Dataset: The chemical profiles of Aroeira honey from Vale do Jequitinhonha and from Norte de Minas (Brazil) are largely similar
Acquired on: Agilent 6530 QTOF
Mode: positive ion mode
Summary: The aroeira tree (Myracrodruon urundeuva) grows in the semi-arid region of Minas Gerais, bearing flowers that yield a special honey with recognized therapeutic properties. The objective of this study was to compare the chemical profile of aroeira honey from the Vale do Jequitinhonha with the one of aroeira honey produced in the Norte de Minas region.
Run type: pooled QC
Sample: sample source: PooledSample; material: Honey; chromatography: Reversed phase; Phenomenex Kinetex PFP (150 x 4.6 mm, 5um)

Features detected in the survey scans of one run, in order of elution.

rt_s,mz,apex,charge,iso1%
623,365.104,2.8e3,-,-
623,350.124,2.3e3,-,-
623,241.102,1.7e3,-,-
623,353.120,1.7e3,-,-
623,273.182,1.4e3,-,-
623,293.129,1.4e3,-,-
623,435.181,1.2e3,-,-
623,265.022,1.2e3,-,-
623,313.174,1.1e3,-,-
624,233.135,1.1e3,-,-
624,258.109,1.0e3,-,-
624,266.117,1.6e3,-,-
624,137.962,1.1e3,-,-
625,207.100,2.0e3,-,-
625,128.950,1.6e3,-,-
625,209.116,1.4e3,-,-
625,309.098,2.2e3,-,-
625,100.932,1.8e3,-,-
625,217.107,1.4e3,-,-
625,257.135,1.1e3,-,-
626,284.222,4.3e3,1,30
626,261.127,1.8e3,-,-
626,293.125,1.1e3,-,-
626,315.156,2.3e3,-,-
626,520.330,2.2e3,-,-
626,497.194,1.3e3,-,-
626,353.114,1.2e3,-,-
626,414.272,1.2e3,-,-
626,407.218,1.1e3,-,-
627,351.169,4.8e3,-,-
627,503.303,1.7e3,-,-
627,184.090,1.6e3,-,-
627,131.085,1.2e3,-,-
627,245.078,1.2e3,-,-
627,288.119,1.1e3,-,-
627,195.033,3.1e3,-,-
627,373.146,1.7e3,-,-
627,279.158,1.6e3,-,-
627,219.060,1.5e3,-,-
627,162.112,1.1e3,-,-
628,189.127,4.6e3,-,-
628,203.052,4.0e3,-,-
628,179.142,2.8e3,-,-
628,263.127,2.5e3,-,-
628,287.110,2.2e3,-,-
628,343.173,1.9e3,-,-
628,273.100,1.9e3,-,-
628,124.990,1.8e3,-,-
628,225.145,1.4e3,-,-
628,328.141,1.4e3,-,-
628,350.128,1.3e3,-,-
628,353.149,1.3e3,-,-
628,377.121,1.1e3,-,-
628,248.131,2.2e3,-,-
628,147.116,2.2e3,-,-
628,197.066,2.0e3,-,-
628,229.017,1.7e3,-,-
628,503.199,1.6e3,-,-
628,312.165,1.6e3,-,-
628,179.057,1.5e3,-,-
628,211.005,1.4e3,-,-
628,313.170,1.4e3,-,-
628,137.099,1.3e3,-,-
629,208.140,1.6e3,-,-
629,139.075,1.4e3,-,-
629,377.209,1.3e3,-,-
629,126.967,1.2e3,-,-
629,235.024,1.1e3,-,-
629,441.300,1.1e3,-,-
629,135.080,1.3e3,-,-
629,167.060,1.3e3,-,-
629,139.006,1.3e3,-,-
629,111.082,1.2e3,-,-
630,539.268,1.4e3,-,-
630,114.091,1.3e3,-,-
630,138.090,2.0e3,-,-
631,249.144,1.9e3,-,-
631,367.068,1.2e3,-,-
631,251.059,1.2e3,-,-
631,120.044,1.0e3,-,-
632,355.130,2.9e3,-,-
632,200.059,2.0e3,-,-
632,249.147,1.6e3,-,-
632,109.075,1.4e3,-,-
632,197.048,3.3e3,-,-
632,209.152,1.9e3,-,-
632,241.140,1.7e3,-,-
632,167.034,1.4e3,-,-
633,487.214,1.5e3,-,-
633,323.138,1.5e3,-,-
633,312.113,1.2e3,-,-
633,311.139,1.1e3,-,-
633,311.103,3.6e3,-,-
633,393.297,2.0e3,-,-
633,199.063,1.9e3,-,-
633,303.144,1.8e3,-,-
633,376.127,1.1e3,-,-
634,150.127,1.3e3,-,-
634,178.085,1.1e3,-,-
635,261.125,2.2e3,-,-
